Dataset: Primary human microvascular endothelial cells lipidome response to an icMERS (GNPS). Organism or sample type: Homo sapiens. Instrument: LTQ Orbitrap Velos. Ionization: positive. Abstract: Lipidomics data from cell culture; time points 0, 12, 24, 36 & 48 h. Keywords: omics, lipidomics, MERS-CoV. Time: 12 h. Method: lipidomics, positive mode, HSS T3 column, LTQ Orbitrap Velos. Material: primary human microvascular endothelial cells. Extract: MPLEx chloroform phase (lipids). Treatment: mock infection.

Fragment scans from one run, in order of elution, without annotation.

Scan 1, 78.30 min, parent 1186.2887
**++++ (over 60%)** 1169.3949
**++ (5 to 25%)** 257.2482; 651.5800; 722.1428; 764.8968; 950.0861; 1001.6337; 1018.9483; 1132.1329; 1150.9050
**+ (up to 5%)** 765.6740; 1029.9691; 1152.5201; 1170.4530

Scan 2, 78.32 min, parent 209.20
**++++ (over 60%)** 149.0185; 167.0065; 191.0350
**++ (5 to 25%)** 139.0994; 182.2247
**+ (up to 5%)** 167.9178; 192.1720

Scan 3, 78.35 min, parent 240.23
**++++ (over 60%)** 100.1265; 181.2103; 182.0260
**+++ (25 to 60%)** 164.1850; 169.2058; 208.2424; 222.2192; 223.1958
**++ (5 to 25%)** 136.1262; 141.1187; 152.1699; 168.2118; 196.0681; 198.0641

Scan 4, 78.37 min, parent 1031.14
**++++ (over 60%)** 1013.2125; 1014.1862
**++ (5 to 25%)** 341.0948; 357.1387; 382.1537; 595.0141; 748.0700; 894.4937; 896.2553; 929.2902; 941.6724; 991.3033; 996.2447
**+ (up to 5%)** 666.6774

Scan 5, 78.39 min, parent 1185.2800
**++++ (over 60%)** 1167.5408; 1168.4387
**+++ (25 to 60%)** 1132.3870; 1150.6039
**++ (5 to 25%)** 527.6492; 573.5564; 622.8780; 915.4548; 1090.1742; 1109.4574; 1129.2533; 1137.5591; 1149.9866; 1169.1703

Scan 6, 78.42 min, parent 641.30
**++++ (over 60%)** 624.4495
**+++ (25 to 60%)** 267.2697; 623.6584
**++ (5 to 25%)** 340.0335; 581.6058; 622.8534
**+ (up to 5%)** 351.0461; 355.3943; 427.2893; 455.0698; 477.8705; 511.5928; 583.6421; 621.5851

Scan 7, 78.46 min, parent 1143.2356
**++++ (over 60%)** 1126.3252
**++ (5 to 25%)** 1125.3149
**+ (up to 5%)** 891.8666; 1090.4836; 1107.1885; 1108.4052; 1126.9412

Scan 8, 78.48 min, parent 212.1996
**++++ (over 60%)** 58.0192; 166.1510
**+++ (25 to 60%)** 123.1372; 154.1953; 180.1894; 195.1496
**++ (5 to 25%)** 85.1085; 124.1470; 136.1448; 165.1058; 169.1706; 171.0544; 183.2298
**+ (up to 5%)** 168.1461

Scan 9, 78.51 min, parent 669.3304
**++++ (over 60%)** 295.3561; 652.1561
**+++ (25 to 60%)** 340.0145; 552.6656
**++ (5 to 25%)** 277.2379; 611.4791; 650.7750
**+ (up to 5%)** 311.2514; 426.2837; 481.2182; 497.2050; 524.8113; 550.8175; 653.1320

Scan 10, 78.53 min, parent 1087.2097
**++++ (over 60%)** 1070.2473
**+++ (25 to 60%)** 1069.5490
**++ (5 to 25%)** 492.4197; 631.6898; 720.5671; 823.7699; 958.0310; 977.1217; 1034.2295; 1052.2682; 1054.3386; 1058.4510; 1071.3625; 1078.9609

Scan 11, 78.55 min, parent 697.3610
**++++ (over 60%)** 323.3075; 680.4970
**+++ (25 to 60%)** 340.0092; 580.7742; 679.8405
**++ (5 to 25%)** 311.3560; 323.9656; 566.7179; 639.4638; 678.7888
**+ (up to 5%)** 507.6559; 595.8915; 598.7421; 611.9670

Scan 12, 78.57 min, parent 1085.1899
**++++ (over 60%)** 1068.3700
**+++ (25 to 60%)** 1067.4913
**++ (5 to 25%)** 443.4161; 577.7621; 647.1080; 705.7181; 801.0201; 924.2986; 987.3297; 1025.0037; 1029.3250; 1049.4473; 1050.4266; 1066.6711

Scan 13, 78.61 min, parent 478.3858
**++++ (over 60%)** 460.4024; 461.3853
**+++ (25 to 60%)** 419.2224; 420.4426
**++ (5 to 25%)** 137.1503; 167.9774; 195.2323; 301.3298; 309.3629; 402.3832; 421.2862; 433.9645; 443.3466; 469.6709

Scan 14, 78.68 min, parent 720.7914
**++++ (over 60%)** 338.3763; 566.6199
**+++ (25 to 60%)** 632.7036
**++ (5 to 25%)** 184.0723; 548.6100; 594.6512
**+ (up to 5%)** 282.3140; 300.3246; 310.3460; 324.3608; 356.3856; 576.6408; 650.7128

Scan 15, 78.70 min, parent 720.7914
**++++ (over 60%)** 566.6097
**+++ (25 to 60%)** 338.3659; 632.7310
**++ (5 to 25%)** 356.3560; 594.6492; 633.7855
**+ (up to 5%)** 324.3391; 339.3769; 567.2608; 576.6835; 650.7957

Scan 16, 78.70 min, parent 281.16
**++++ (over 60%)** 149.0222; 150.0258; 151.0276
**++ (5 to 25%)** 101.0671; 109.1288; 180.9183; 223.9724; 225.9239; 264.2394

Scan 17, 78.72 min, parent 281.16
**++++ (over 60%)** 207.1013
**+++ (25 to 60%)** 205.1518; 206.1066
**++ (5 to 25%)** 149.0951; 150.1336; 151.0509; 263.2511; 264.2931
**+ (up to 5%)** 137.0741; 153.1377; 265.3194

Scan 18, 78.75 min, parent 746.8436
**++++ (over 60%)** 746.8440
**+ (up to 5%)** 746.4374; 746.4948; 746.5584; 746.6135; 747.1109; 747.1749

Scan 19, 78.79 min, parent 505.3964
**++++ (over 60%)** 487.3611; 488.3529
**+++ (25 to 60%)** 207.1259; 221.2515; 381.4186; 445.0994; 469.2536; 497.0667
**++ (5 to 25%)** 174.1478; 220.2111; 223.2641; 266.2400; 309.3702; 496.2036

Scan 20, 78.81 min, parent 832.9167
**++++ (over 60%)** 184.0724
**+++ (25 to 60%)** 300.3247
**++ (5 to 25%)** 124.9992; 338.3765; 832.9214
**+ (up to 5%)** 744.8176

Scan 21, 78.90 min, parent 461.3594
**++++ (over 60%)** 141.1543; 289.1251; 303.1779
**+++ (25 to 60%)** 85.1153; 99.0943; 155.1447; 307.2144; 321.2230
**++ (5 to 25%)** 113.1127; 149.0417; 302.2725; 403.3514
**+ (up to 5%)** 443.3628

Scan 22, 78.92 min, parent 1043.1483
**++++ (over 60%)** 1026.2362
**+++ (25 to 60%)** 1025.1958
**++ (5 to 25%)** 328.7310; 356.3137; 875.3757; 987.4400; 1008.4372
**+ (up to 5%)** 507.9178; 628.7516; 687.8794; 741.8495; 804.2082; 991.8533; 1003.3599

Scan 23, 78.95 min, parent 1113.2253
**++++ (over 60%)** 1096.2434
**+++ (25 to 60%)** 1095.3917
**++ (5 to 25%)** 1078.3245; 1094.4163
**+ (up to 5%)** 225.2412; 267.2072; 362.7881; 392.9557; 725.9127; 908.1140; 999.4658; 1055.3789; 1070.6786; 1075.2759

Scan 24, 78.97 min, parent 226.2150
**++++ (over 60%)** 180.2299; 208.2394
**+++ (25 to 60%)** 166.1497; 209.1999
**++ (5 to 25%)** 127.1598; 164.0652; 164.9092; 167.0692; 168.0602; 185.1140; 193.2021; 194.2240
**+ (up to 5%)** 112.1409; 203.0463

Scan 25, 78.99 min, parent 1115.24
**++++ (over 60%)** 1097.6975; 1098.3606
**++ (5 to 25%)** 224.1783; 253.2241; 295.0929; 515.7607; 522.0658; 733.7777; 772.7580; 923.3510; 1007.8934; 1052.3551; 1079.2289; 1096.1112

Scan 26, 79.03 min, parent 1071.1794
**++++ (over 60%)** 1054.2407
**+++ (25 to 60%)** 1053.5474
**++ (5 to 25%)** 1052.4098
**+ (up to 5%)** 281.2257; 391.4158; 1034.0013

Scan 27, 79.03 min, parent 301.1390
**++++ (over 60%)** 301.1391
**++ (5 to 25%)** 240.2306; 282.3138
**+ (up to 5%)** 95.0441; 108.0968; 164.1567; 176.9223; 225.0343; 243.2427; 245.0775; 257.7439; 274.1724; 276.8141; 283.3191

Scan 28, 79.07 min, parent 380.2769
**++++ (over 60%)** 362.0496; 363.2198
**+++ (25 to 60%)** 321.3660; 322.2895; 353.8122
**++ (5 to 25%)** 155.0937; 199.1144; 236.2683; 250.0609; 257.0408; 277.9332; 288.3480; 294.3148; 352.4241

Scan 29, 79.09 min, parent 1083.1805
**++++ (over 60%)** 1066.2708
**+++ (25 to 60%)** 1048.2134; 1065.1919
**++ (5 to 25%)** 340.2920; 831.6658; 985.1887; 1026.2654
**+ (up to 5%)** 574.9467; 798.8674; 813.8930; 982.2862; 1011.3094; 1041.2300; 1047.2537

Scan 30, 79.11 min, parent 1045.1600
**++++ (over 60%)** 1027.3728; 1028.3972
**+++ (25 to 60%)** 972.0992
**++ (5 to 25%)** 521.8209; 667.5923; 687.8621; 728.6704; 840.8356; 882.9296; 941.2078; 957.1921; 985.7802; 989.3441; 1023.3546

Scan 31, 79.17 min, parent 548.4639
**++++ (over 60%)** 490.4337; 531.3536
**+++ (25 to 60%)** 305.2453; 313.3779; 348.3731; 530.4935
**++ (5 to 25%)** 270.2872; 447.1761; 475.4736; 489.3545; 492.4549; 501.1908; 513.3898; 542.8332

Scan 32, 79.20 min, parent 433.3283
**++++ (over 60%)** 127.0685; 141.0901; 275.1159; 289.1060
**+++ (25 to 60%)** 293.1945
**++ (5 to 25%)** 99.0688; 149.0845; 307.2123; 321.0368; 322.9783; 415.4483
**+ (up to 5%)** 167.0981; 375.3211; 416.2527

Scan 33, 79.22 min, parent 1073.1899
**++++ (over 60%)** 1056.2111
**++ (5 to 25%)** 445.4595; 579.7792; 666.9979; 716.7539; 910.1370; 1036.1830; 1054.9882
**+ (up to 5%)** 311.2276; 357.2852; 573.9709; 829.6382; 1034.1276; 1036.9827

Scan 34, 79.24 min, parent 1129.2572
**++++ (over 60%)** 1111.1719; 1112.3042
**++ (5 to 25%)** 299.0359; 428.8730; 496.3197; 846.8547; 1025.4094; 1063.3278; 1080.3158; 1085.1941; 1088.3538; 1093.1217; 1094.2404; 1110.5049

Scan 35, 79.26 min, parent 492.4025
**++++ (over 60%)** 447.3955
**+++ (25 to 60%)** 434.2667; 474.4906; 475.4430; 483.9240
**++ (5 to 25%)** 115.0521; 195.2307; 257.1836; 307.3117; 335.1652; 419.3598; 433.4325; 449.3781; 457.8261

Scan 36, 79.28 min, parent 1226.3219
**++++ (over 60%)** 1210.4387
**+++ (25 to 60%)** 1209.5321
**++ (5 to 25%)** 396.3795; 829.4208; 861.8985; 1151.6847; 1168.3010; 1174.5602; 1181.5040; 1185.3749; 1191.5946; 1192.4180
**+ (up to 5%)** 383.2538; 1207.4261

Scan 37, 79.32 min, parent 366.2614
**++++ (over 60%)** 309.0796
**+++ (25 to 60%)** 348.3474
**++ (5 to 25%)** 88.1096; 198.1940; 278.8872; 282.1930; 289.2955; 293.1627; 307.0621; 308.1028; 322.1958; 338.3831; 340.1407; 349.3421

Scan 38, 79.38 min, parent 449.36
**++++ (over 60%)** 141.1158; 142.0995; 290.1896; 291.1907
**+++ (25 to 60%)** 85.0694; 289.1747; 308.2547; 309.2214
**++ (5 to 25%)** 86.1051; 143.1738; 150.0472; 413.4656; 431.3225; 432.3555

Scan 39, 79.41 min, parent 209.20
**++++ (over 60%)** 149.0515; 191.0241
**+++ (25 to 60%)** 166.9967
**++ (5 to 25%)** 139.1856; 182.2169; 209.1964

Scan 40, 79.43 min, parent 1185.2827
**++++ (over 60%)** 1168.5005
**++ (5 to 25%)** 1167.3267; 1185.2655
**+ (up to 5%)** 1150.7222; 1176.5093

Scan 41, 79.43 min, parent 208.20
**++++ (over 60%)** 100.1113
**+++ (25 to 60%)** 182.1898
**++ (5 to 25%)** 139.1224

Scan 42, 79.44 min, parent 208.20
**++++ (over 60%)** 149.1116
**+++ (25 to 60%)** 167.1927; 191.0680
**++ (5 to 25%)** 151.1822; 168.1209; 179.2083; 206.2646

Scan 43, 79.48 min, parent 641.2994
**++++ (over 60%)** 624.2137
**+++ (25 to 60%)** 267.2497
**++ (5 to 25%)** 340.0998; 524.6165; 622.7175
**+ (up to 5%)** 570.5359; 585.4192; 605.6333; 625.0862

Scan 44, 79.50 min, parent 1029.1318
**++++ (over 60%)** 1012.2123
**+++ (25 to 60%)** 1011.2560
**+ (up to 5%)** 310.0055; 445.3599; 466.6994; 745.9930; 746.9343; 993.4556; 998.9596; 1010.4254

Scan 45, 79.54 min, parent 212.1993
**++++ (over 60%)** 141.1460; 152.1793; 194.2461
**+++ (25 to 60%)** 57.9550
**++ (5 to 25%)** 126.1390; 127.9683; 136.1312; 138.1616; 142.1863; 150.1590; 153.1307
**+ (up to 5%)** 137.1739; 171.0294; 177.1882

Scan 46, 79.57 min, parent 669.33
**++++ (over 60%)** 652.3000
**+++ (25 to 60%)** 295.3496
**++ (5 to 25%)** 340.0417; 552.8148; 651.0129
**+ (up to 5%)** 535.1520; 611.6285; 653.1684

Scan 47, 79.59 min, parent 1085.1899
**++++ (over 60%)** 1067.4772; 1068.4067
**++ (5 to 25%)** 719.8499; 874.7778; 914.5811; 915.7220; 955.6544; 994.2062; 1026.0139; 1049.4807; 1050.3059; 1058.8540; 1066.8185; 1069.5751

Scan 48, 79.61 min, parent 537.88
**++++ (over 60%)** 478.9954; 520.4716; 521.2012
**+++ (25 to 60%)** 419.9589; 477.8499; 505.1812; 519.7906
**++ (5 to 25%)** 281.1854; 282.3537; 283.1528; 300.3680; 406.4553; 479.9489; 503.4545

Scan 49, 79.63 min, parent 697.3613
**++++ (over 60%)** 323.3960; 680.4256
**+++ (25 to 60%)** 339.9821; 679.7429
**++ (5 to 25%)** 305.2267; 580.7094; 599.6310; 639.6092; 678.0960; 678.9337
**+ (up to 5%)** 411.1960; 452.3625; 471.3622; 611.8735

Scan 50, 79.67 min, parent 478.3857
**++++ (over 60%)** 419.8504
**+++ (25 to 60%)** 102.1270; 167.9925; 360.8366
**++ (5 to 25%)** 95.0839; 110.8758; 112.9442; 209.1920; 241.0731; 304.9022; 322.9115; 363.3337; 367.8006; 433.4972

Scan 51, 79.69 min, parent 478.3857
**++++ (over 60%)** 460.3243
**+++ (25 to 60%)** 461.4112
**++ (5 to 25%)** 168.1795; 321.1769; 353.3078; 367.0139; 400.4089; 419.3889; 421.4038; 425.3341; 433.4667; 440.4612; 446.4699; 448.1479

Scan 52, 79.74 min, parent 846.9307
**++++ (over 60%)** 356.3871
**+++ (25 to 60%)** 846.9312
**++ (5 to 25%)** 184.0725; 338.3748
**+ (up to 5%)** 534.5949; 590.6527

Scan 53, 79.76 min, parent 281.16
**++++ (over 60%)** 149.0224; 150.0261; 151.0273
**++ (5 to 25%)** 178.9702

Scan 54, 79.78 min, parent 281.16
**++++ (over 60%)** 206.1837; 207.0675
**+++ (25 to 60%)** 205.1064
**++ (5 to 25%)** 149.0094; 150.0222; 150.9711; 263.2193; 264.2035
**+ (up to 5%)** 168.1312; 181.1744; 210.2587; 235.2326; 245.2638

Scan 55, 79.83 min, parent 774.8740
**++++ (over 60%)** 774.8760
**+ (up to 5%)** 774.4462; 774.5111; 774.5743; 774.6399; 775.0973; 775.1614; 775.2279; 775.2928; 775.3583

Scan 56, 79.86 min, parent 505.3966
**++++ (over 60%)** 447.3582; 487.4338; 488.2876
**+++ (25 to 60%)** 137.1370; 407.8194; 419.4400; 445.3341; 449.3458; 469.1207; 496.9412
**++ (5 to 25%)** 386.0301; 403.4950; 463.4835; 497.5931

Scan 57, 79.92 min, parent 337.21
**++++ (over 60%)** 319.3615
**+++ (25 to 60%)** 263.2755; 337.2129
**++ (5 to 25%)** 95.1184; 122.9773; 127.0901; 186.9370; 202.0930; 249.2694; 250.2080; 267.1457; 279.3494; 292.3505; 320.1740

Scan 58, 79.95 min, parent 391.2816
**++++ (over 60%)** 149.0005; 279.1418
**+++ (25 to 60%)** 113.1210
**++ (5 to 25%)** 71.1016; 167.0377; 261.1812

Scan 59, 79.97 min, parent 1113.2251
**++++ (over 60%)** 1096.3141
**+++ (25 to 60%)** 1095.3004
**++ (5 to 25%)** 605.5291; 1094.1099
**+ (up to 5%)** 563.6542; 564.6933; 603.9147; 622.5904; 845.1944; 931.9722; 1078.2393

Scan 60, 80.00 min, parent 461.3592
**++++ (over 60%)** 141.1555; 289.1092; 303.1492
**+++ (25 to 60%)** 99.1193; 155.1274; 307.1936; 321.2453
**++ (5 to 25%)** 83.1157; 149.0149
**+ (up to 5%)** 167.0805; 287.0119; 403.2647; 443.5003; 444.4158

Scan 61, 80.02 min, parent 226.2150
**++++ (over 60%)** 180.1885; 208.1920
**+++ (25 to 60%)** 57.9734; 140.1663; 166.1938; 209.2006
**++ (5 to 25%)** 98.0832; 138.1799; 139.0345; 141.1793; 167.1803; 185.0790; 186.0899; 194.1750

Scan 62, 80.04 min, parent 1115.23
**++++ (over 60%)** 1098.3081
**+++ (25 to 60%)** 1097.6122
**++ (5 to 25%)** 224.2406; 736.7378; 862.4937; 863.6948; 1057.2249
**+ (up to 5%)** 351.3864; 356.3052; 379.4670; 698.7743; 739.7043; 803.4522; 1078.9890

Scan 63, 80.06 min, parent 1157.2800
**++++ (over 60%)** 1139.4121
**+++ (25 to 60%)** 983.5792; 994.8801; 1083.2186; 1095.3323; 1140.4927; 1141.1986
**++ (5 to 25%)** 606.7600; 930.4067; 1065.2290; 1100.2858; 1115.8114; 1129.3013; 1155.5404

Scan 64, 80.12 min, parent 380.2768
**++++ (over 60%)** 362.3155; 363.2296
**+++ (25 to 60%)** 310.3750
**++ (5 to 25%)** 80.9701; 211.2559; 247.1111; 249.2264; 268.3134; 301.2561; 321.2172; 322.2171; 334.0545; 334.7553; 345.4041

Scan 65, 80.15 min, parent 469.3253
**++++ (over 60%)** 329.2898
**+++ (25 to 60%)** 451.3947; 452.3607
**++ (5 to 25%)** 409.3223; 410.3567

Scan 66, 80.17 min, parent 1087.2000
**++++ (over 60%)** 1070.4332
**+++ (25 to 60%)** 1069.5441
**++ (5 to 25%)** 650.9991; 656.9644; 663.8210; 673.6835; 753.4767; 931.8704; 1011.0804; 1021.8336; 1026.8632; 1027.9675; 1034.3854; 1071.2189

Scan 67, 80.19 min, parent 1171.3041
**++++ (over 60%)** 1135.9304; 1154.3032
**+++ (25 to 60%)** 589.6771; 615.5402; 886.8664; 919.7838; 985.7212; 1095.3756; 1097.1963; 1112.2137; 1131.5923; 1153.3774; 1168.2769
**++ (5 to 25%)** 1059.0281

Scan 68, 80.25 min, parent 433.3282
**++++ (over 60%)** 127.0988; 141.1152; 275.1006; 289.1328
**+++ (25 to 60%)** 85.0817; 293.1166
**++ (5 to 25%)** 99.0887; 149.0668; 307.1588; 321.0254; 322.8889; 375.2949; 416.3432
**+ (up to 5%)** 415.3348

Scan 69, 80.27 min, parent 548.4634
**++++ (over 60%)** 490.4236
**+++ (25 to 60%)** 491.3985; 530.7193; 531.4744; 532.2189
**++ (5 to 25%)** 177.1917; 312.3880; 350.4324; 390.3155; 436.1414; 455.3486; 475.5350; 521.4293; 529.9379

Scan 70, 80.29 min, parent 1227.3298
**++++ (over 60%)** 1210.4602
**++ (5 to 25%)** 1209.8273

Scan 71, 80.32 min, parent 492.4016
**++++ (over 60%)** 447.4432; 474.4800
**+++ (25 to 60%)** 432.3899; 434.4040; 450.4680; 475.3501
**++ (5 to 25%)** 206.1024; 257.2891; 270.1714; 307.2136; 435.4391; 446.6522; 462.9922; 482.6560

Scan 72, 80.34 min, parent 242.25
**++++ (over 60%)** 182.0485
**+++ (25 to 60%)** 183.1414; 224.2701
**++ (5 to 25%)** 130.1568; 199.2269; 200.0502; 225.2383
**+ (up to 5%)** 128.9956; 154.1995; 179.2312; 197.2501; 201.0567; 202.1998; 214.1337

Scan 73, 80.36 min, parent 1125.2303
**++++ (over 60%)** 1107.5082; 1108.3367
**+++ (25 to 60%)** 1090.3536
**++ (5 to 25%)** 291.3640; 603.9374; 646.8958; 730.7297; 739.9819; 800.9391; 856.1754; 937.9512; 993.2404; 1038.5549; 1055.0586

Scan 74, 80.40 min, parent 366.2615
**++++ (over 60%)** 309.0138; 349.3861
**+++ (25 to 60%)** 322.3871; 348.3318
**++ (5 to 25%)** 136.0577; 170.1875; 227.2689; 260.1097; 273.9550; 278.9961; 307.1136; 321.6926; 338.4088; 340.1988

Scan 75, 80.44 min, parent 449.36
**++++ (over 60%)** 141.1110; 142.1177; 290.2016; 291.1917
**+++ (25 to 60%)** 99.1181; 289.1959; 308.2868; 309.2652
**++ (5 to 25%)** 86.1228; 143.1777; 307.3721; 391.2921; 431.4874; 432.3005

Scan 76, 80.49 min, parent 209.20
**++++ (over 60%)** 149.0636; 167.0128; 191.0149
**++ (5 to 25%)** 139.1233; 209.1990
**+ (up to 5%)** 168.0287

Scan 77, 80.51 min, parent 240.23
**++++ (over 60%)** 181.1106; 182.0087
**+++ (25 to 60%)** 180.2322
**++ (5 to 25%)** 72.1044; 136.1317; 138.1568; 164.2104; 198.1336; 207.1689; 212.2583; 222.1803; 223.2264
**+ (up to 5%)** 137.0863; 170.1671

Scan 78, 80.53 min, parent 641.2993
**++++ (over 60%)** 624.1367
**+++ (25 to 60%)** 267.3351
**++ (5 to 25%)** 340.1382; 524.7654; 622.9335
**+ (up to 5%)** 249.2735; 387.3080; 425.4453; 490.4273; 538.5493; 581.3577; 606.4077; 633.5300

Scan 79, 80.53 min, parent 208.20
**++++ (over 60%)** 100.1112

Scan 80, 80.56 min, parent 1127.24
**++++ (over 60%)** 1110.2505
**+++ (25 to 60%)** 1109.1844
**++ (5 to 25%)** 738.6060; 802.5446; 812.8693; 1038.8009; 1092.3362
**+ (up to 5%)** 337.2805; 681.4523; 717.6030; 758.6761; 966.2766; 1039.9222; 1104.4647

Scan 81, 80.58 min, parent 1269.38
**++++ (over 60%)** 1252.3889
**++ (5 to 25%)** 1251.7473
**+ (up to 5%)** 1172.2118; 1181.5167; 1211.5085; 1216.5029; 1234.3911

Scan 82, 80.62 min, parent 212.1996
**++++ (over 60%)** 212.2015
**+++ (25 to 60%)** 57.9866; 141.0962; 152.1148; 166.1373; 194.1947; 195.1878
**++ (5 to 25%)** 100.1157; 113.0535; 123.0913; 126.1670; 154.1318; 170.0329; 179.1989

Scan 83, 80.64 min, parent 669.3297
**++++ (over 60%)** 295.2054; 652.1404
**+++ (25 to 60%)** 340.0891; 552.6030
**++ (5 to 25%)** 277.2444; 524.7170; 609.9844
**+ (up to 5%)** 207.2216; 311.3796; 368.1845; 534.6005; 538.7324; 580.3258; 650.1438

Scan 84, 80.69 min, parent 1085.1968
**++++ (over 60%)** 1068.0126; 1085.1835
**++ (5 to 25%)** 832.8577; 1025.0850; 1068.7202
**+ (up to 5%)** 502.5201; 671.7956; 774.2385; 784.8151; 1000.3730; 1012.1206; 1049.1857; 1051.2792; 1052.4207

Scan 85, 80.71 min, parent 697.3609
**++++ (over 60%)** 323.3193; 680.5011
**+++ (25 to 60%)** 340.1192
**++ (5 to 25%)** 305.3432; 311.3558; 523.6396; 552.7795; 566.5633; 580.8717; 599.6325; 678.6590; 679.6968
**+ (up to 5%)** 638.4377; 660.9655

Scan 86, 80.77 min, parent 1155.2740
**++++ (over 60%)** 1136.8384; 1137.8004; 1138.4672
**+++ (25 to 60%)** 1012.4375
**++ (5 to 25%)** 312.3427; 477.8431; 646.7557; 664.6039; 782.0707; 994.4376; 1055.3390; 1068.8435; 1109.3414; 1110.0479

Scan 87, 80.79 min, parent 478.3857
**++++ (over 60%)** 460.5474; 461.3605
**+++ (25 to 60%)** 167.9719; 419.2831; 420.4494; 433.4878; 443.4044; 448.7042
**++ (5 to 25%)** 279.3187; 310.1635; 403.3619; 418.1262; 424.5140; 462.2922

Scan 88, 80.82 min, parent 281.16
**++++ (over 60%)** 149.0227; 150.0262; 151.0271
**++ (5 to 25%)** 126.9685; 130.0050; 131.0609; 250.8453

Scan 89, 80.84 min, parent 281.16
**++++ (over 60%)** 207.1175
**+++ (25 to 60%)** 206.0919
**++ (5 to 25%)** 149.0502; 150.0233; 151.0475; 205.1874; 263.3258; 264.2787
**+ (up to 5%)** 181.1958; 221.1378; 245.2971

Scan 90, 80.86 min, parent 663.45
**++++ (over 60%)** 495.2630; 551.3259
**+++ (25 to 60%)** 607.3878
**++ (5 to 25%)** 439.2000; 663.4489

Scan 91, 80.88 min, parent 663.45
**++++ (over 60%)** 607.4161
**++ (5 to 25%)** 551.3311; 646.9130
